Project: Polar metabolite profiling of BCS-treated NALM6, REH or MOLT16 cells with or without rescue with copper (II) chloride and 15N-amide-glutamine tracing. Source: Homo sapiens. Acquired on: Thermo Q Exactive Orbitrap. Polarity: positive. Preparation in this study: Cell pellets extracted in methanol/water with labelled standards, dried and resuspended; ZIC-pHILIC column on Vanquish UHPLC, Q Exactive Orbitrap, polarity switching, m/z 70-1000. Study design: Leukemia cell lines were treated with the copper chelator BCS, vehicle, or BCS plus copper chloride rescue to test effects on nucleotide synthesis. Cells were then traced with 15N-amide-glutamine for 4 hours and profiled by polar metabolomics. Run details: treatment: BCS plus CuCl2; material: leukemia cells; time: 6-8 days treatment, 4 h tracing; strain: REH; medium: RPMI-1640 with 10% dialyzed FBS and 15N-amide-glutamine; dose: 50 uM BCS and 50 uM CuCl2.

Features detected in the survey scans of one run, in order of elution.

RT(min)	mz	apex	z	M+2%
7.31	316.112	2.1e5	-	-
7.31	325.102	2.0e5	-	-
7.31	441.059	1.8e5	-	-
7.31	413.081	1.8e5	-	-
7.31	242.113	1.8e5	-	-
7.31	470.139	1.6e5	-	-
7.31	374.118	1.5e5	-	-
7.31	121.088	1.5e5	-	-
7.31	273.107	1.5e5	-	-
7.33	184.061	8.1e5	-	-
7.33	155.045	7.7e5	-	-
7.33	425.139	6.7e5	-	-
7.33	278.099	6.0e5	-	-
7.33	399.102	5.6e5	-	-
7.33	274.079	3.9e5	-	-
7.33	434.127	3.8e5	-	-
7.33	120.062	3.3e5	-	-
7.33	403.079	3.3e5	-	-
7.33	137.035	3.1e5	-	-
7.33	121.063	2.5e5	-	-
7.33	181.061	2.4e5	-	-
7.33	241.154	2.1e5	-	-
7.33	482.086	2.0e5	-	-
7.33	157.097	2.0e5	-	-
7.33	311.086	1.9e5	-	-
7.33	427.096	1.8e5	-	-
7.33	160.024	1.6e5	-	-
7.33	345.091	1.6e5	-	-
7.33	413.064	1.5e5	-	-
7.33	136.039	1.4e5	-	-
7.33	444.124	1.4e5	-	-
7.33	515.060	1.4e5	-	-
7.33	378.101	1.3e5	-	-
7.33	95.060	1.3e5	-	-
7.33	114.055	1.2e5	-	-
7.33	314.049	1.2e5	-	-
7.36	438.123	4.0e5	-	-
7.36	302.097	3.7e5	-	-
7.36	116.076	3.4e5	-	-
7.36	421.144	3.2e5	-	-
7.36	328.063	2.6e5	-	-
7.36	640.033	2.6e5	-	-
7.36	120.070	2.6e5	-	-
7.36	136.062	2.5e5	-	-
7.36	395.128	2.5e5	-	-
7.36	317.046	2.2e5	-	-
7.36	778.510	1.5e5	-	-
7.36	170.045	1.5e5	-	-
7.38	175.072	6.8e5	-	-
7.38	327.007	1.4e5	-	-
7.41	372.138	3.6e5	-	-
7.41	383.053	3.4e5	-	-
7.41	166.050	1.3e5	-	-
7.41	341.046	1.3e5	-	-
7.41	293.086	1.0e5	-	-
7.43	319.064	6.3e5	-	-
7.43	320.077	5.2e5	-	-
7.43	211.071	4.2e5	-	-
7.43	194.103	3.1e5	-	-
7.43	291.081	3.0e5	-	-
7.43	189.124	2.6e5	-	-
7.43	554.105	1.6e5	-	-
7.43	420.318	1.3e5	-	-
7.43	174.998	1.1e5	-	-
7.43	193.061	1.1e5	-	-
7.45	246.060	6.6e5	-	-
7.45	279.058	3.9e5	-	-
7.45	377.165	1.8e5	-	-
7.45	786.594	1.2e5	-	-
7.48	256.105	1.5e5	-	-
7.48	499.067	1.3e5	-	-
7.48	151.097	1.2e5	-	-
7.48	463.089	1.1e5	-	-
7.50	290.086	3.6e5	-	-
7.50	209.045	3.3e5	-	-
7.50	113.035	3.2e5	-	-
7.50	379.106	2.9e5	-	-
7.50	113.023	2.4e5	-	-
7.50	118.065	2.0e5	-	-
7.50	279.070	1.9e5	-	-
7.50	309.136	1.8e5	-	-
7.50	365.117	1.6e5	-	-
7.50	304.102	1.6e5	-	-
7.50	301.065	1.5e5	-	-
7.50	485.070	1.4e5	-	-
7.50	177.087	1.2e5	-	-
7.50	297.133	9.3e4	-	-
7.53	156.075	8.7e5	-	-
7.53	228.062	6.1e5	-	-
7.53	119.049	5.0e5	-	-
7.53	289.072	4.8e5	-	-
7.53	367.048	3.4e5	-	-
7.53	183.029	3.2e5	-	-
7.53	155.034	3.0e5	-	-
7.53	261.060	2.9e5	-	-
7.53	173.045	2.8e5	-	-
7.53	786.159	2.8e5	-	-
7.53	141.018	2.7e5	-	-
7.53	333.128	1.9e5	-	-
7.53	555.110	1.9e5	-	-
7.53	167.034	1.5e5	-	-
7.53	352.319	1.4e5	-	-
7.53	208.082	1.3e5	-	-
7.53	71.013	1.1e5	-	-
7.55	390.119	9.5e5	1	-
7.55	227.055	9.0e5	-	-
7.55	206.102	8.5e5	-	-
7.55	147.044	4.8e5	-	-
7.55	381.044	3.6e5	-	-
7.55	173.082	3.5e5	-	-
7.55	301.031	3.4e5	-	-
7.55	149.045	2.5e5	-	-
7.55	257.090	2.0e5	-	-
7.55	221.065	1.6e5	-	-
7.55	194.113	1.2e5	-	-
7.58	174.076	4.6e5	-	-
7.58	169.061	4.6e5	-	-
7.58	215.103	3.0e5	-	-
7.58	366.138	2.2e5	-	-
7.58	143.034	2.0e5	-	-
7.58	232.101	1.8e5	-	-
7.58	123.079	1.8e5	-	-
7.58	129.092	1.5e5	-	-
7.58	431.074	9.5e4	-	-
7.58	158.165	9.1e4	-	-
7.60	321.128	9.3e5	-	-
7.60	197.045	7.3e5	-	-
7.60	144.096	2.9e5	-	-
7.60	150.128	1.9e5	-	-
7.60	270.102	1.7e5	-	-
7.60	761.581	1.4e5	-	-
7.60	130.123	1.2e5	-	-
7.60	348.102	1.2e5	-	-
7.62	383.136	8.0e5	-	-
7.62	258.097	2.6e5	-	-
7.62	232.129	2.4e5	-	-
7.62	399.145	2.1e5	-	-
7.62	318.117	1.5e5	-	-
7.62	309.226	1.4e5	-	-
7.62	301.052	1.3e5	-	-
7.62	326.084	1.1e5	-	-
7.65	153.066	6.9e5	-	-
7.65	580.068	1.3e5	-	-
7.65	183.040	1.3e5	-	-
7.65	164.144	1.1e5	-	-
7.67	428.092	5.6e5	-	-
7.67	150.076	5.1e5	-	-
7.67	390.102	2.7e5	-	-
7.67	146.165	1.1e5	-	-
7.67	303.117	9.8e4	-	-
7.70	431.093	3.7e5	-	-
7.70	389.121	2.8e5	-	-
7.70	233.113	1.7e5	-	-
7.70	377.087	1.6e5	-	-
7.70	87.044	1.4e5	-	-
7.70	251.185	1.4e5	-	-
7.70	147.092	1.4e5	-	-
7.70	747.606	1.3e5	-	-
7.70	349.123	9.7e4	-	-
7.72	124.087	2.2e5	-	-
7.72	384.138	2.0e5	-	-
7.72	389.030	1.5e5	-	-
7.72	386.168	1.2e5	-	-
7.72	151.097	9.7e4	-	-
7.75	229.199	1.5e5	-	-
7.75	263.094	1.4e5	-	-
7.75	198.077	1.3e5	-	-
7.75	120.070	1.3e5	-	-
7.75	308.086	9.8e4	-	-
7.77	245.193	1.5e5	-	-
7.77	246.108	1.3e5	-	-
7.77	312.114	1.2e5	-	-
7.77	168.069	9.1e4	-	-
7.80	225.072	9.1e5	-	-
7.80	160.133	5.5e5	-	-
7.80	286.054	3.9e5	-	-
7.80	302.086	3.3e5	-	-
7.80	240.050	1.9e5	-	-
7.80	551.109	1.4e5	-	-
7.80	366.052	1.1e5	-	-
7.80	72.081	1.1e5	-	-
7.80	734.566	1.0e5	-	-
7.80	365.090	8.5e4	-	-
7.82	305.068	2.0e5	-	-
7.82	194.066	1.7e5	-	-
7.82	231.061	1.6e5	-	-
7.82	246.097	9.5e4	-	-
7.82	332.096	9.0e4	-	-
7.84	318.078	5.9e5	-	-
7.84	329.047	2.0e5	-	-
7.84	257.026	1.6e5	-	-
7.84	281.139	1.3e5	-	-
7.84	255.097	1.0e5	-	-
7.84	298.102	8.7e4	-	-
7.87	89.035	3.9e5	-	-
7.87	415.155	2.8e5	-	-
7.87	120.070	1.7e5	-	-
7.87	191.038	1.7e5	-	-
7.87	194.118	1.4e5	-	-
7.87	344.096	1.1e5	-	-
